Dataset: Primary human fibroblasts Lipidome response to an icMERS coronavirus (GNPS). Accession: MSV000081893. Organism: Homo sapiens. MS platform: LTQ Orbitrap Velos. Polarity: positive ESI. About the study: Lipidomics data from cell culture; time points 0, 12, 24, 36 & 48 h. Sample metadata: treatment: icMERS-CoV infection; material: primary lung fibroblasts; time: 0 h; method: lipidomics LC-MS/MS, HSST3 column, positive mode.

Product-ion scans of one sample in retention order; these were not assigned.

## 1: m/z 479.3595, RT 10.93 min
102.128(97) / 103.131(57) / 106.862(34)
106.886(38) / 134.954(32) / 159.808(33)
173.869(37) / 267.245(49) / 308.196(678)
311.019(35) / 318.916(37) / 325.376(32)
341.265(106) / 353.292(29) / 367.270(190)
374.242(425) / 392.253(999) / 458.261(31)

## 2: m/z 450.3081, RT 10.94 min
97.065(38) / 110.867(22) / 135.080(97)
158.803(26) / 170.141(71) / 187.973(23)
191.106(263) / 259.066(25) / 283.108(71)
308.196(553) / 366.030(33) / 374.243(383)
381.716(22) / 392.253(999) / 432.316(31)
432.946(29) / 447.673(27)

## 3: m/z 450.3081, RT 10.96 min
191.124(50) / 283.122(68) / 376.175(55)
377.296(29) / 390.394(26) / 392.304(999)
393.315(22) / 404.426(21) / 405.380(22)
415.356(62) / 418.316(51) / 431.425(26)
432.378(119) / 433.295(64)

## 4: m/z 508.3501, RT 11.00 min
123.079(117) / 131.060(163) / 135.080(289)
145.100(80) / 173.095(227) / 173.951(179)
175.947(284) / 223.132(999) / 242.932(159)
251.999(76) / 276.232(166) / 291.270(77)
345.011(128) / 353.949(165) / 426.987(222)
462.941(141) / 489.949(343) / 490.944(818)

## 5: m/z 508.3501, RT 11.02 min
223.119(192) / 421.325(49) / 448.398(36)
450.368(31) / 473.112(53) / 476.370(21)
490.495(182) / 491.384(999)

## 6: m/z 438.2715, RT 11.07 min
338.266(74) / 392.312(40) / 393.314(404)
419.769(21) / 421.313(999)

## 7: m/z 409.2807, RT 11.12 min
123.050(41) / 187.113(44) / 193.093(42)
215.248(63) / 255.238(48) / 283.174(68)
307.263(39) / 309.281(74) / 321.343(77)
335.237(51) / 347.385(50) / 349.243(167)
351.313(148) / 363.360(143) / 373.301(114)
377.291(157) / 391.275(999) / 392.371(240)

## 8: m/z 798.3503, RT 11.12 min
394.164(90) / 407.160(288) / 409.189(130)
422.184(143) / 532.212(81) / 533.219(113)
545.206(74) / 546.189(71) / 561.215(88)
574.198(173) / 588.212(141) / 589.220(203)
638.268(95) / 649.233(82) / 666.260(203)
677.238(79) / 679.241(559) / 694.265(999)

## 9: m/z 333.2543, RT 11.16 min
149.056(53) / 191.115(48) / 203.176(42)
211.243(45) / 217.260(39) / 259.286(77)
263.316(40) / 273.310(91) / 275.296(87)
277.206(100) / 287.209(198) / 289.294(80)
291.303(85) / 297.209(93) / 301.260(57)
305.248(69) / 315.263(999) / 316.237(212)

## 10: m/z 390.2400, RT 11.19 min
223.073(34) / 306.201(999) / 307.145(184)
362.274(50) / 372.252(75)

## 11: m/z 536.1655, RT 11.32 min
147.065(23) / 149.044(485) / 167.055(163)
221.084(101) / 223.063(91) / 225.042(41)
239.094(67) / 281.050(549) / 299.061(999)
326.965(39) / 341.017(81) / 344.975(200)
355.068(27) / 359.027(155) / 415.035(452)
503.105(27)

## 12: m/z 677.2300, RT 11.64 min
227.225(56) / 271.193(42) / 463.505(39)
565.427(46) / 590.514(43) / 603.364(39)
617.575(79) / 619.513(83) / 631.529(58)
633.232(101) / 641.497(42) / 645.451(136)
646.656(47) / 659.318(435) / 660.214(185)
666.291(41) / 668.466(999) / 669.174(192)

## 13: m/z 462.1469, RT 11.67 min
104.025(67) / 104.930(52) / 106.887(80)
109.065(64) / 155.010(55) / 165.031(293)
186.064(56) / 273.774(69) / 297.119(70)
298.875(64) / 310.377(52) / 316.926(55)
353.186(999) / 354.189(340) / 359.028(161)
379.838(60) / 403.301(55) / 405.158(332)

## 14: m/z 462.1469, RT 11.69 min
353.312(42) / 354.352(31) / 402.285(36)
405.227(50) / 406.372(47) / 427.313(39)
430.390(23) / 444.394(152) / 445.204(999)

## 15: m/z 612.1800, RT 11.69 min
149.044(224) / 221.083(265) / 223.079(91)
239.094(154) / 281.050(101) / 283.047(77)
285.009(244) / 286.009(85) / 287.006(183)
299.061(157) / 300.062(75) / 301.058(140)
355.069(628) / 356.069(377) / 357.066(999)
402.981(131) / 417.033(118) / 420.992(93)

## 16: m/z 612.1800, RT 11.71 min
221.131(35) / 281.036(48) / 283.127(33)
355.130(587) / 356.114(387) / 357.118(999)
357.983(23) / 371.290(41) / 373.148(46)
474.427(42) / 554.471(30) / 567.434(127)
577.531(37) / 579.240(96) / 593.527(34)
594.535(73) / 595.290(108) / 603.805(36)

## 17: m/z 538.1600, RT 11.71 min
149.044(886) / 150.043(96) / 151.041(259)
167.055(292) / 221.084(107) / 223.065(87)
281.050(404) / 282.050(212) / 283.047(484)
299.061(815) / 300.061(385) / 301.058(999)
343.014(91) / 344.975(172) / 345.975(100)
346.973(435) / 361.025(184) / 417.034(325)

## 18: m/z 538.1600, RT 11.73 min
281.072(73) / 282.109(35) / 283.096(103)
505.154(369) / 520.594(126) / 521.233(999)
522.064(27)

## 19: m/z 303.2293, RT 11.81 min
135.087(83) / 149.138(94) / 163.148(74)
177.180(60) / 181.195(150) / 191.165(72)
201.167(52) / 229.234(88) / 233.195(123)
245.239(110) / 247.147(322) / 259.275(56)
261.307(50) / 265.172(86) / 267.300(88)
275.242(72) / 285.232(999) / 286.171(151)

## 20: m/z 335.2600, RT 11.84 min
109.101(23) / 119.085(110) / 123.080(37)
123.116(22) / 149.059(46) / 195.098(95)
223.129(22) / 233.150(530) / 265.176(812)
303.228(220) / 317.211(42) / 317.247(34)
317.282(24) / 335.255(999)

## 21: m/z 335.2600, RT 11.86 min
119.056(31) / 149.031(20) / 217.102(57)
223.132(30) / 233.215(74) / 247.232(21)
265.161(655) / 265.802(38) / 275.305(23)
277.230(30) / 289.197(23) / 293.336(21)
299.276(47) / 303.217(999) / 307.344(26)
317.219(510) / 318.171(45)

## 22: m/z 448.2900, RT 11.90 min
289.274(23) / 308.323(23) / 364.261(28)
370.989(21) / 385.252(31) / 388.259(25)
390.265(999) / 392.280(39) / 402.277(30)
413.337(31) / 416.338(23) / 420.075(22)
430.145(149) / 431.233(210) / 432.189(214)
440.350(31)

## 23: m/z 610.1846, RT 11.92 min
149.044(149) / 167.055(51) / 221.084(244)
225.042(27) / 239.094(157) / 266.998(26)
281.050(116) / 285.009(267) / 299.061(218)
344.976(48) / 355.069(999) / 400.984(102)
415.035(98) / 418.994(73) / 489.054(25)

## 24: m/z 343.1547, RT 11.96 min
149.159(191) / 205.189(138) / 211.244(88)
220.249(174) / 221.158(702) / 231.226(81)
243.190(205) / 255.144(144) / 269.298(166)
283.236(230) / 287.247(546) / 299.235(76)
301.362(147) / 311.245(146) / 313.260(72)
315.283(74) / 325.278(999) / 326.365(149)

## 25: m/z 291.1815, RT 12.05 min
109.144(47) / 149.102(57) / 151.188(46)
163.212(54) / 165.206(59) / 169.172(999)
220.071(45) / 221.222(136) / 227.952(59)
231.160(63) / 233.184(57) / 235.177(130)
245.263(92) / 249.233(385) / 255.243(82)
259.270(57) / 273.253(788) / 274.126(164)

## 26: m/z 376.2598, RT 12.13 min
101.064(40) / 157.188(51) / 168.194(43)
209.220(56) / 222.237(79) / 292.255(265)
293.255(499) / 302.285(115) / 306.280(360)
316.338(59) / 317.205(40) / 318.300(65)
320.236(60) / 341.248(170) / 348.294(73)
358.397(999) / 359.262(433) / 367.655(70)

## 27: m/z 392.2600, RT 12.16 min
224.108(42) / 227.240(43) / 279.062(37)
292.238(42) / 306.180(123) / 307.184(500)
308.185(999) / 374.242(157)

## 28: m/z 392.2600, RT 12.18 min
289.172(42) / 290.201(76) / 306.204(104)
307.194(348) / 308.194(373) / 309.131(38)
363.211(22) / 374.256(999) / 375.195(26)

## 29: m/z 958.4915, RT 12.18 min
101.060(149) / 111.044(422) / 129.054(534)
132.044(174) / 147.065(122) / 183.101(399)
201.111(999) / 255.159(160) / 269.091(85)
311.148(68) / 323.138(719) / 329.159(85)
335.139(106) / 341.148(44) / 361.117(69)
401.215(168) / 535.241(65) / 607.302(39)

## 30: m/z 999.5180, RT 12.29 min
310.143(147) / 539.285(143) / 549.361(122)
579.684(147) / 582.576(144) / 673.547(130)
733.419(122) / 781.027(130) / 840.419(135)
851.627(250) / 857.679(121) / 869.770(238)
941.663(999) / 963.864(149) / 967.670(301)
969.393(163) / 981.627(469) / 999.528(577)

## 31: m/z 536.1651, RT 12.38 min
147.065(24) / 149.044(545) / 167.055(179)
221.083(106) / 223.063(106) / 225.042(46)
239.094(69) / 281.050(577) / 299.061(999)
326.964(53) / 341.017(76) / 344.975(249)
355.068(28) / 359.027(162) / 415.035(381)

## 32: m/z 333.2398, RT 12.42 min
149.071(52) / 151.076(23) / 233.161(999)
245.201(21) / 251.230(24) / 257.269(23)
273.263(38) / 287.235(57) / 291.257(22)
297.283(28) / 303.205(92) / 315.201(591)
316.232(42)

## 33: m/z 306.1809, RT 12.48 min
136.132(49) / 179.197(53) / 194.095(101)
196.191(66) / 222.192(590) / 223.076(999)
224.063(83) / 233.238(57) / 234.281(51)
243.006(113) / 249.269(66) / 260.299(118)
261.218(50) / 264.128(93) / 270.222(118)
287.339(84) / 288.263(989) / 289.218(447)

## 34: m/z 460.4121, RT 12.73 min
140.143(258) / 209.150(16) / 235.166(10)
321.275(110) / 347.291(50) / 348.286(230)
460.410(999)

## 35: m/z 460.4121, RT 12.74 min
140.077(101) / 321.290(316) / 347.343(63)
348.320(999) / 349.390(24) / 443.353(42)

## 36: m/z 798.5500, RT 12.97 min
90.063(109) / 121.064(169) / 122.068(62)
131.070(101) / 133.085(999) / 134.089(262)
147.080(151) / 165.090(151) / 166.094(76)
177.111(199) / 178.115(74) / 227.199(191)
233.189(312) / 234.192(273) / 235.196(84)
277.215(410) / 278.218(377) / 279.222(164)

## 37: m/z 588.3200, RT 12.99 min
107.049(53) / 133.064(137) / 134.068(71)
135.080(999) / 136.083(548) / 137.086(78)
173.095(91) / 174.099(67) / 191.106(46)
285.148(187) / 286.151(282) / 287.154(167)
325.179(148) / 326.182(284) / 327.185(231)
420.223(29) / 421.227(50) / 571.294(520)

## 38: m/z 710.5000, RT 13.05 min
90.063(141) / 121.064(170) / 122.067(64)
131.069(98) / 133.086(999) / 134.089(346)
147.080(113) / 165.091(177) / 166.094(86)
177.112(217) / 178.115(67) / 209.117(68)
233.189(290) / 234.193(295) / 235.196(83)
277.215(356) / 278.219(337) / 279.222(222)

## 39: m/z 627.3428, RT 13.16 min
323.272(78) / 326.289(129) / 341.365(254)
467.410(83) / 489.425(999) / 526.573(122)
527.393(115) / 539.508(91) / 551.261(83)
567.377(119) / 569.358(187) / 571.553(80)
591.558(170) / 600.881(78) / 609.539(290)
610.510(239) / 618.434(80) / 619.089(85)

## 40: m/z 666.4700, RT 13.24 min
90.063(140) / 121.064(182) / 131.070(77)
133.085(999) / 134.089(347) / 135.090(79)
147.080(109) / 165.090(193) / 166.094(103)
177.111(221) / 178.115(83) / 209.116(66)
233.189(277) / 234.192(239) / 235.196(102)
277.215(415) / 278.219(429) / 279.222(260)

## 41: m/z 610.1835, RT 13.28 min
103.039(123) / 121.064(27) / 149.044(438)
167.055(146) / 221.084(475) / 225.042(72)
239.094(330) / 266.998(101) / 268.978(27)
281.050(243) / 285.009(948) / 299.061(491)
344.975(160) / 355.069(999) / 359.027(31)
400.984(246) / 415.036(78) / 418.994(192)

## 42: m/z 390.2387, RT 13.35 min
223.122(40) / 306.214(999) / 307.160(207)
362.289(57) / 372.270(21)

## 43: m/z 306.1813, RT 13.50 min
121.074(32) / 123.159(42) / 204.175(45)
205.176(36) / 222.127(565) / 223.119(999)
234.225(72) / 236.252(45) / 243.127(88)
246.260(39) / 248.266(42) / 250.219(49)
264.306(39) / 271.294(40) / 274.283(47)
287.329(82) / 288.308(445) / 289.310(269)

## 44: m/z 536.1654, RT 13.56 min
133.086(21) / 147.065(21) / 149.045(473)
167.055(160) / 221.084(93) / 223.063(101)
225.042(38) / 227.200(66) / 239.094(63)
281.051(559) / 299.061(999) / 326.965(40)
341.017(74) / 344.976(199) / 355.069(24)
359.028(145) / 415.036(449) / 503.105(26)

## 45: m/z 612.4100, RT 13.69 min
355.155(66) / 356.158(35) / 357.154(100)
541.043(181) / 582.173(29) / 595.498(23)
604.134(999)

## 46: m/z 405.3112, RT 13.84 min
155.128(48) / 169.129(233) / 170.106(999)
170.953(33) / 348.272(33) / 387.254(123)
388.301(28)

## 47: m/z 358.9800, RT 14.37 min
89.072(131) / 121.074(134) / 133.061(477)
165.082(999) / 177.101(348) / 209.144(818)
211.953(127) / 221.176(89) / 227.187(103)
235.212(74) / 253.131(354) / 271.243(270)
283.012(114) / 313.270(92) / 315.230(154)
331.374(135) / 341.342(607) / 342.262(95)

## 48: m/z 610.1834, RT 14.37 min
149.044(161) / 167.055(54) / 221.083(246)
225.042(24) / 227.200(35) / 239.094(156)
266.998(31) / 281.050(121) / 285.009(279)
299.061(218) / 344.975(47) / 355.069(999)
400.983(113) / 415.035(98) / 418.994(76)
489.054(24)

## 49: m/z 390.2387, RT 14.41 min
223.137(37) / 306.246(999) / 307.186(196)
362.281(51)

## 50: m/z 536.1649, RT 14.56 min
149.044(481) / 167.055(155) / 221.084(97)
223.063(100) / 225.042(35) / 239.094(67)
281.050(549) / 299.061(999) / 326.964(38)
341.017(68) / 344.975(213) / 355.069(21)
359.027(154) / 415.035(458) / 503.106(31)

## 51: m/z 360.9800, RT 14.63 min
116.053(999) / 117.056(87) / 118.048(60)
229.972(99) / 230.975(33) / 231.970(341)
241.966(59) / 285.033(31) / 360.976(757)

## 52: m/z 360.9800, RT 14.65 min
115.995(575) / 117.045(148) / 151.116(96)
191.176(96) / 247.275(94) / 259.303(495)
285.145(181) / 287.024(136) / 298.366(117)
301.211(103) / 305.246(156) / 315.275(192)
325.334(218) / 327.064(104) / 328.181(93)
333.327(145) / 343.297(999) / 344.249(231)

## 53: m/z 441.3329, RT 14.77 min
269.285(76) / 283.233(75) / 311.188(98)
319.231(90) / 321.256(95) / 323.316(73)
339.282(84) / 365.407(119) / 381.236(334)
383.274(185) / 392.097(144) / 395.375(90)
400.383(79) / 405.283(195) / 409.258(120)
413.429(96) / 423.362(999) / 424.312(307)

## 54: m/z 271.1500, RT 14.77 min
93.070(59) / 121.064(999) / 133.085(214)
147.080(80) / 165.090(455) / 177.111(26)
183.101(23) / 209.116(73) / 271.150(91)

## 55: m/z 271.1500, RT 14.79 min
89.034(191) / 121.049(83) / 133.033(281)
147.063(26) / 165.059(999) / 177.066(391)
183.078(157) / 209.096(511) / 215.145(33)
227.079(129) / 253.181(110)

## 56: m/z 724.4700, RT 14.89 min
103.039(999) / 104.042(151) / 105.043(49)
121.064(92) / 122.068(27) / 133.085(28)
147.065(49) / 147.080(57) / 148.083(29)
149.096(22) / 165.090(46) / 166.094(20)
233.189(125) / 234.193(104) / 235.196(24)
277.215(83) / 278.218(79) / 279.222(30)

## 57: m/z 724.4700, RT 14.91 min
191.095(65) / 233.089(71) / 234.154(52)
235.069(270) / 236.129(140) / 277.181(327)
278.207(285) / 279.180(201) / 280.185(81)
321.209(175) / 322.239(173) / 323.190(107)
324.163(61) / 593.351(73) / 594.382(244)
595.369(90) / 706.548(999) / 707.549(559)

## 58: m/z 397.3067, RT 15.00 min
163.038(234) / 257.262(42) / 267.187(60)
269.205(41) / 279.276(54) / 295.208(41)
309.206(85) / 323.319(73) / 335.325(41)
337.204(282) / 339.311(65) / 341.270(72)
351.294(42) / 355.232(46) / 361.329(88)
365.267(103) / 379.238(999) / 380.303(124)

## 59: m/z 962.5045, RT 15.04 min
209.240(53) / 359.385(22) / 493.291(888)
609.492(23) / 737.624(22) / 777.493(999)
873.625(21) / 903.754(35) / 918.731(24)
930.623(38) / 944.473(158) / 945.682(440)

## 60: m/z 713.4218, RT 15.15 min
216.089(492) / 298.175(859) / 299.130(47)
367.406(25) / 416.264(73) / 499.369(999)
500.414(67) / 525.460(29) / 538.380(33)
581.487(256) / 653.548(41) / 655.598(34)
677.586(23) / 678.554(40) / 681.560(27)
695.479(70) / 696.165(46) / 704.680(67)

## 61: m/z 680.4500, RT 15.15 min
103.039(999) / 104.042(175) / 105.043(67)
121.065(62) / 133.085(43) / 147.064(90)
147.080(25) / 165.090(74) / 166.093(32)
233.188(93) / 234.192(85) / 235.117(35)
277.215(152) / 278.218(143) / 279.221(68)
495.275(40) / 578.347(35) / 596.365(26)

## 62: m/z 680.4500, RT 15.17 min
191.183(52) / 235.178(254) / 236.187(147)
237.181(62) / 277.229(204) / 278.260(282)
279.216(170) / 280.179(103) / 321.280(158)
322.385(153) / 323.255(121) / 324.245(61)
550.423(208) / 551.440(253) / 577.473(56)
578.474(88) / 662.624(517) / 663.556(999)

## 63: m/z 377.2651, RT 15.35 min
321.226(33) / 345.305(999) / 359.309(141)

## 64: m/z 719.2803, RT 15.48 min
385.440(179) / 440.913(176) / 529.928(133)
548.767(131) / 588.489(101) / 589.444(117)
634.046(117) / 643.584(121) / 659.407(286)
660.502(126) / 661.418(241) / 670.447(115)
683.720(194) / 687.516(142) / 700.643(304)
701.589(999) / 702.626(382) / 710.460(286)

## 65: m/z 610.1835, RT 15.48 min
149.044(162) / 167.055(55) / 221.084(262)
225.042(28) / 227.200(178) / 239.094(177)
266.998(31) / 281.050(116) / 285.009(292)
299.061(217) / 344.975(49) / 355.069(999)
373.080(21) / 400.984(100) / 415.035(101)
418.994(76) / 489.055(23)

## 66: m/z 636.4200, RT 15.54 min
103.039(999) / 104.042(212) / 105.043(100)
121.064(85) / 122.068(38) / 133.085(52)
147.065(88) / 147.080(43) / 148.068(32)
165.090(89) / 166.094(52) / 233.189(94)
234.192(80) / 235.196(41) / 277.215(144)
278.219(145) / 279.221(100) / 636.423(54)

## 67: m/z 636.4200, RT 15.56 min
209.019(37) / 233.191(42) / 235.115(140)
236.095(94) / 237.177(70) / 277.246(118)
278.215(129) / 279.198(136) / 280.150(47)
281.201(46) / 321.215(55) / 322.243(126)
323.268(81) / 505.358(40) / 506.327(156)
507.428(322) / 618.463(103) / 619.481(999)

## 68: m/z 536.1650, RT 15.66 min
149.044(490) / 167.055(158) / 221.083(109)
223.063(99) / 225.042(35) / 239.094(66)
281.050(550) / 299.061(999) / 326.964(41)
341.017(76) / 344.975(212) / 355.069(25)
359.027(158) / 415.035(466) / 503.105(32)

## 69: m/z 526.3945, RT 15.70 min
227.206(137) / 385.337(320) / 508.473(83)
509.453(999)

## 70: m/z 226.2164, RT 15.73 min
86.114(229) / 123.167(80) / 127.133(41)
141.006(294) / 150.153(203) / 152.190(67)
153.128(54) / 166.198(288) / 167.121(999)
180.160(93) / 184.133(58) / 191.215(59)
192.929(52) / 198.223(61) / 208.126(658)
209.205(409) / 210.015(65) / 226.220(60)

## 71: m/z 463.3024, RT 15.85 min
115.075(122) / 123.080(117) / 133.086(362)
137.095(85) / 149.060(123) / 177.111(140)
185.152(165) / 186.155(104) / 238.156(84)
253.037(103) / 303.180(999) / 321.188(104)
375.250(771) / 376.259(226) / 403.315(91)
405.181(110) / 405.247(351) / 445.364(154)

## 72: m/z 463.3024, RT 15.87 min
186.153(36) / 350.364(37) / 362.342(93)
370.777(338) / 375.245(33) / 376.283(61)
401.481(39) / 403.357(87) / 405.273(999)
417.363(40) / 419.359(34) / 427.269(50)
428.284(40) / 431.447(47) / 444.534(81)
445.387(380) / 446.195(933) / 454.915(140)

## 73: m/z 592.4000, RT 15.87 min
103.039(999) / 104.042(195) / 105.043(115)
121.064(73) / 133.086(48) / 147.065(78)
165.090(113) / 166.094(68) / 210.120(41)
233.190(58) / 234.193(76) / 235.117(60)
236.120(45) / 277.216(144) / 278.219(155)
279.222(120) / 463.242(46) / 592.396(182)

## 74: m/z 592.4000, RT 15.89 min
165.089(39) / 209.111(52) / 210.107(45)
235.107(128) / 236.111(114) / 237.175(68)
277.243(109) / 278.252(130) / 279.199(143)
280.209(64) / 321.166(96) / 322.282(96)
323.253(112) / 461.294(54) / 462.306(295)
463.271(506) / 574.490(199) / 575.485(999)
